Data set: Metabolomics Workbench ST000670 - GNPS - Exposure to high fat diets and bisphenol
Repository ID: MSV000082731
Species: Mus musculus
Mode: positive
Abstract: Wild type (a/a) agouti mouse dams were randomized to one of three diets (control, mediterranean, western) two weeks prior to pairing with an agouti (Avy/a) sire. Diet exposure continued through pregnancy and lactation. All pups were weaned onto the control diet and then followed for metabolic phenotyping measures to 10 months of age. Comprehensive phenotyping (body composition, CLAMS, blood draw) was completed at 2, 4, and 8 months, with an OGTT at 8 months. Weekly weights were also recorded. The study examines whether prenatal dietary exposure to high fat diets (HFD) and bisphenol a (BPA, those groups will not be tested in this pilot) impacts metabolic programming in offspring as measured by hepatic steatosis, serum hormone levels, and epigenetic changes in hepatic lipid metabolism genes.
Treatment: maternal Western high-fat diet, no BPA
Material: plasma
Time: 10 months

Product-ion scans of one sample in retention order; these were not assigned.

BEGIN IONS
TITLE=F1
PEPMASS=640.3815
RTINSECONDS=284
623.3158 100
622.3143 6
567.2549 19
566.2512 5
511.1928 20
510.1901 11
455.1291 4
454.1275 3
336.1810 3
END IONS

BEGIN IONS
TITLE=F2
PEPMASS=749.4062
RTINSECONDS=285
749.4070 9
722.4232 81
621.3100 100
565.2491 6
509.1827 7
433.1579 3
129.1020 12
87.0565 3
END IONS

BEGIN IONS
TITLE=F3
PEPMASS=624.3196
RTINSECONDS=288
624.3175 100
594.4473 7
568.2538 14
567.2502 3
512.1923 14
511.1881 10
510.1867 2
456.1285 3
455.1272 3
454.1219 1
337.1801 2
336.1787 2
281.1205 2
280.1164 3
279.1134 2
225.0571 2
224.0547 2
223.0510 3
END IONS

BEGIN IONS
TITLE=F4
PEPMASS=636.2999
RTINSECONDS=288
624.3174 100
621.3041 5
619.2936 4
594.4516 3
568.2545 13
567.2473 4
512.1932 18
511.1883 12
510.1817 3
456.1337 4
455.1279 4
454.1230 2
436.1631 2
337.1676 2
282.1289 2
280.1186 2
224.0547 2
223.0529 3
END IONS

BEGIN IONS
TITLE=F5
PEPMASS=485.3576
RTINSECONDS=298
485.3605 45
458.4188 100
440.4146 2
419.3579 2
419.3178 4
325.3107 27
174.1497 10
END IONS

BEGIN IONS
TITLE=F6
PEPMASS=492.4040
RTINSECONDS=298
492.4085 11
485.4381 2
485.3603 71
485.3253 2
483.8629 2
475.3199 2
475.2950 4
458.4212 100
419.2358 4
363.1793 3
325.3364 2
325.3104 18
307.1091 2
251.0459 4
174.1550 2
149.0234 3
102.1280 22
60.0824 4
END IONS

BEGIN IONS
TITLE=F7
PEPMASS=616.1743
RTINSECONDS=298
616.1790 100
557.1606 13
517.3778 5
517.3502 80
517.3131 2
492.4067 15
485.3589 58
458.4194 69
363.1697 14
325.3102 12
END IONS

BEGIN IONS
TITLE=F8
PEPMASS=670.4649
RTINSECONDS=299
670.4651 16
643.4384 3
643.2884 100
642.4348 4
626.4133 7
625.4106 11
616.1940 2
END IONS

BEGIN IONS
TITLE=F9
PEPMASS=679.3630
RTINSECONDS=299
679.3639 100
670.4668 9
643.3373 1
643.2907 31
642.4241 2
626.4108 3
625.4457 1
625.4081 5
625.3221 1
616.1733 1
505.3506 2
59.0623 16
END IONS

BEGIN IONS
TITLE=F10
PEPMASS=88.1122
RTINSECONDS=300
88.1133 100
70.0680 8
53.0053 3
END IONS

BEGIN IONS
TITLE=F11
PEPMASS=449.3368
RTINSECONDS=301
449.3420 52
445.3663 100
436.3415 37
427.3495 12
417.3815 10
417.3690 6
413.2643 57
391.2822 32
383.3331 6
307.2940 5
289.2896 5
219.1365 4
195.1133 2
189.1254 4
179.0991 4
149.0247 8
139.0789 7
59.0617 98
END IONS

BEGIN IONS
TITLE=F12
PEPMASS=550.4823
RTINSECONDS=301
550.4850 29
478.4588 4
478.4299 11
478.3893 100
463.3769 11
463.2963 4
449.3291 15
445.3690 30
403.3551 5
391.2895 18
293.2314 4
149.0260 2
88.1126 33
END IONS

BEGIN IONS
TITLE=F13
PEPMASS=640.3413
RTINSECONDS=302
638.3388 11
623.3157 11
621.3087 100
565.2481 18
509.1852 18
453.1235 4
335.1764 2
279.1143 3
223.0521 3
END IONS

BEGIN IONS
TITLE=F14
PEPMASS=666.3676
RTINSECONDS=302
666.3685 46
640.3351 6
638.3329 7
623.3136 17
622.3164 3
621.3091 100
569.2451 3
567.2490 4
565.2496 16
511.1866 3
510.1871 3
509.1895 12
453.1186 4
271.2045 2
223.0515 3
END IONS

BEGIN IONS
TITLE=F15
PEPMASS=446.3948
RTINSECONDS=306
446.3999 39
429.3703 3
428.3873 100
425.3643 6
425.3381 37
425.2747 3
308.3045 3
289.2916 3
203.1248 3
202.1212 6
165.0899 4
164.1522 2
164.1057 4
140.0808 3
139.0761 7
END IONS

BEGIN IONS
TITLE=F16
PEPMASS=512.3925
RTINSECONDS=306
512.3970 58
495.3701 30
477.3488 12
449.3618 30
446.4035 22
446.3764 62
435.3462 62
428.3897 100
425.3380 24
421.3715 19
417.3393 15
407.3533 54
391.3566 23
375.3256 31
373.3429 10
335.3353 9
327.1986 12
125.0595 19
END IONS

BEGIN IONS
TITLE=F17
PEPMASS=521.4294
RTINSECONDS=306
521.4327 28
512.4026 86
512.3801 12
512.3619 13
495.3692 21
477.3537 15
449.3691 22
446.3912 34
435.3462 100
428.3855 36
417.3364 16
407.3508 74
391.3559 28
389.3482 25
375.3268 52
373.3146 24
335.3279 15
59.0625 15
END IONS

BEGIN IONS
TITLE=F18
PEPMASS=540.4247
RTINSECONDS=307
540.4268 100
521.4256 13
521.4017 5
521.3726 12
521.3163 7
512.3862 6
512.3761 5
495.3796 8
446.3785 11
435.3470 30
421.3740 10
417.3352 4
407.3466 15
391.3596 5
391.3152 3
375.3308 7
363.3261 3
184.0746 3
END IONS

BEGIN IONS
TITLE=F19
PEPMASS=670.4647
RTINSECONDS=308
670.4690 26
653.4445 44
653.3769 2
519.3665 39
501.3562 13
485.3597 100
458.4246 15
385.2947 22
239.2379 11
135.0810 3
119.0852 16
END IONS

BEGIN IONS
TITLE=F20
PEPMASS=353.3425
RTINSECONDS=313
350.3401 100
69.0712 14
57.0751 4
END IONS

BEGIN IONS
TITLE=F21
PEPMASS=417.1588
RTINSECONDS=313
417.1592 88
393.3450 23
393.3294 37
393.3082 5
393.2872 9
393.2167 11
391.2830 100
353.3470 8
281.1653 7
241.0649 6
209.0785 12
169.0356 9
167.0381 10
151.0286 24
150.0275 42
149.0223 77
147.1156 15
133.0662 7
END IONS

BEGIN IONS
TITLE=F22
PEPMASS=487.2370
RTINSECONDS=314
487.2407 56
450.3509 42
450.3076 6
445.3867 14
445.3680 8
436.3408 51
433.3320 18
427.3752 5
417.1582 100
391.2904 16
391.2793 20
361.0947 5
305.0344 6
229.0045 11
210.9861 6
165.0313 19
147.1196 7
147.0216 9
END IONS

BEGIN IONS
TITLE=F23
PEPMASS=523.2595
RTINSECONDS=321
523.2609 100
370.4061 4
370.3192 2
253.1208 8
216.9796 2
215.0817 11
159.0799 69
159.0200 8
147.0816 3
145.0665 3
144.0564 6
133.0649 4
131.0853 13
131.0496 5
129.0666 2
121.0642 3
115.0541 3
107.0506 3
END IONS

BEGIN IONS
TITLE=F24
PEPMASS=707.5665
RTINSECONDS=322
707.5637 55
648.4924 13
608.4643 100
590.4493 12
524.5008 11
523.2581 3
184.0724 10
END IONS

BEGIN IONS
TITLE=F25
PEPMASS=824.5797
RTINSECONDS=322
824.5742 100
821.9396 2
807.5683 2
806.5588 15
767.4502 1
765.4980 3
707.5652 40
707.4122 1
707.3795 3
648.4908 11
641.5012 1
641.4457 2
608.4651 18
590.4532 2
524.4971 6
494.4787 2
485.3523 2
184.0729 22
END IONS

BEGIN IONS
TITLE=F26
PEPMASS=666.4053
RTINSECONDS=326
666.4070 9
649.3444 4
643.3282 50
621.3456 100
565.2512 2
415.1829 4
END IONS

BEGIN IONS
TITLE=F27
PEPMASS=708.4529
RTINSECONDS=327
708.4464 21
701.5569 100
621.3414 3
184.0727 27
88.1131 4
END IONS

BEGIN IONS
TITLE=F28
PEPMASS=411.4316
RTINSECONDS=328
411.4297 19
394.2970 5
388.3558 83
388.2501 3
388.1583 3
371.3124 8
366.3806 3
360.4064 4
352.3542 100
288.1487 3
259.1836 5
151.0248 3
150.0274 3
59.0608 3
END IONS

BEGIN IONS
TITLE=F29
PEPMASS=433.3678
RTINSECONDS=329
433.3649 16
429.3732 100
307.2994 4
219.1388 3
205.1223 5
191.1053 5
177.0925 3
165.0914 22
163.1118 4
149.0969 3
127.0755 3
END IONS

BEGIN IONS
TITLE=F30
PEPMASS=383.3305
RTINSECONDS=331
383.3303 78
366.3714 100
365.3142 5
349.3444 5
331.3372 15
313.2227 2
313.1453 2
282.2808 3
163.1504 6
149.0259 7
135.1127 4
131.0901 2
121.0996 3
93.0781 3
81.0774 3
81.0696 5
69.0717 3
57.0748 5
END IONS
